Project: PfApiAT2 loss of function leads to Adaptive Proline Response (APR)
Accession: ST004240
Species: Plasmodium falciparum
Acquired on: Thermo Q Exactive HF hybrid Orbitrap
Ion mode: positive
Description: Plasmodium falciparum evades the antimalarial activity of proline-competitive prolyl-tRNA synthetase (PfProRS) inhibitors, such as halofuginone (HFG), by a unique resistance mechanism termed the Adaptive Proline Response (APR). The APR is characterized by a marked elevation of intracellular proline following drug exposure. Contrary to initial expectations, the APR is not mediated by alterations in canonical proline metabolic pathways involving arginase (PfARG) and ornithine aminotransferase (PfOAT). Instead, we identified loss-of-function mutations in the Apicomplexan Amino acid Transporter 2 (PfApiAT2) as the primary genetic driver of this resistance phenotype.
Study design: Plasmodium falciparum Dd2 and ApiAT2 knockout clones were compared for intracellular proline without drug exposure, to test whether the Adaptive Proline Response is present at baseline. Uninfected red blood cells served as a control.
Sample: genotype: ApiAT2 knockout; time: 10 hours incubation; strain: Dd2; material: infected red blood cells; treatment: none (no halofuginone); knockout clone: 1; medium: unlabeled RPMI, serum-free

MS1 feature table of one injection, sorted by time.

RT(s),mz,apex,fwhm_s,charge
671,186.077,3.1e6,14,1
671,184.080,2.2e6,11,-
671,185.070,1.3e6,15,-
671,294.579,5.7e5,10,2
671,551.208,4.0e5,6,-
671,184.359,3.1e5,15,-
672,214.079,4.2e5,8,-
672,484.276,1.6e6,7,-
672,203.047,4.8e5,11,-
673,184.084,2.1e6,3,-
673,184.087,7.1e5,11,-
673,146.982,6.8e5,17,-
673,146.172,3.2e5,5,-
673,184.065,2.8e6,6,-
673,72.081,2.0e6,2,-
673,86.096,4.0e5,4,-
673,212.052,4.7e5,12,-
673,160.023,4.2e5,354,-
674,316.561,2.6e5,2,-
674,86.096,3.3e5,3,-
675,550.205,1.9e6,7,-
675,329.230,1.7e6,14,-
675,572.186,1.4e6,9,-
675,125.000,8.1e5,13,-
675,146.159,5.9e5,5,-
675,130.142,5.8e5,6,-
675,183.791,3.2e5,16,-
675,215.088,3.8e5,9,-
675,214.100,3.6e5,3,-
676,184.066,2.5e6,2,-
676,186.214,4.9e5,7,-
677,405.094,4.3e5,16,-
677,298.187,3.8e5,7,-
678,184.065,2.7e6,5,-
678,186.213,6.3e5,17,-
678,146.159,5.4e5,8,-
678,214.079,4.6e5,13,-
678,146.160,4.6e5,5,-
678,214.081,3.9e5,5,-
679,215.089,2.9e5,5,-
679,671.366,2.5e5,5,-
679,411.102,3.2e5,13,-
679,86.096,2.9e5,7,-
680,184.065,2.1e6,6,-
680,118.086,1.1e6,9,-
684,118.086,1.1e6,3,-
684,129.102,1.1e6,6,1
684,146.159,5.4e5,6,-
684,216.096,3.1e5,4,-
684,130.142,5.4e5,75,-
684,72.081,2.0e6,11,-
684,75.092,3.4e5,13,-
684,215.089,2.9e5,3,-
685,112.112,1.5e6,11,-
685,146.171,5.4e5,72,-
685,186.230,4.5e5,26,-
685,163.133,2.0e6,45,-
685,130.086,1.1e6,2,-
686,118.086,1.3e6,3,-
686,146.981,2.8e5,3,-
686,290.207,2.9e5,5,-
686,186.213,4.7e5,8,-
687,552.351,3.3e5,4,-
687,211.141,3.2e5,5,-
687,190.157,5.8e5,5,-
687,130.086,1.9e6,5,1
688,214.100,4.2e5,41,-
690,184.065,7.8e5,7,-
690,184.066,6.0e5,10,-
690,146.159,4.8e5,9,-
690,112.112,1.6e6,5,-
691,161.165,5.0e5,10,-
691,118.086,1.3e6,5,-
691,214.647,9.3e5,5,2
692,72.081,1.8e6,7,-
692,215.089,3.4e5,5,-
693,112.112,1.6e6,5,-
693,125.986,1.2e6,14,-
693,184.067,4.5e5,3,-
693,187.218,2.8e5,5,-
694,118.086,1.3e6,3,-
694,186.214,4.7e5,9,-
694,72.081,1.5e6,1,-
695,72.081,1.6e6,2,-
696,634.347,3.8e5,2,2
696,252.664,6.7e5,5,-
697,72.081,1.7e6,3,-
697,118.086,1.2e6,4,-
697,146.159,5.4e5,12,-
697,187.218,2.9e5,4,-
697,252.162,2.7e6,5,1
699,124.087,4.4e5,6,-
699,118.086,1.2e6,3,-
700,72.081,1.8e6,4,-
700,147.612,2.8e5,5,-
700,170.123,2.6e5,5,-
701,229.154,3.0e5,6,-
701,215.089,2.8e5,4,-
703,489.114,1.1e6,6,-
703,186.213,5.4e5,13,-
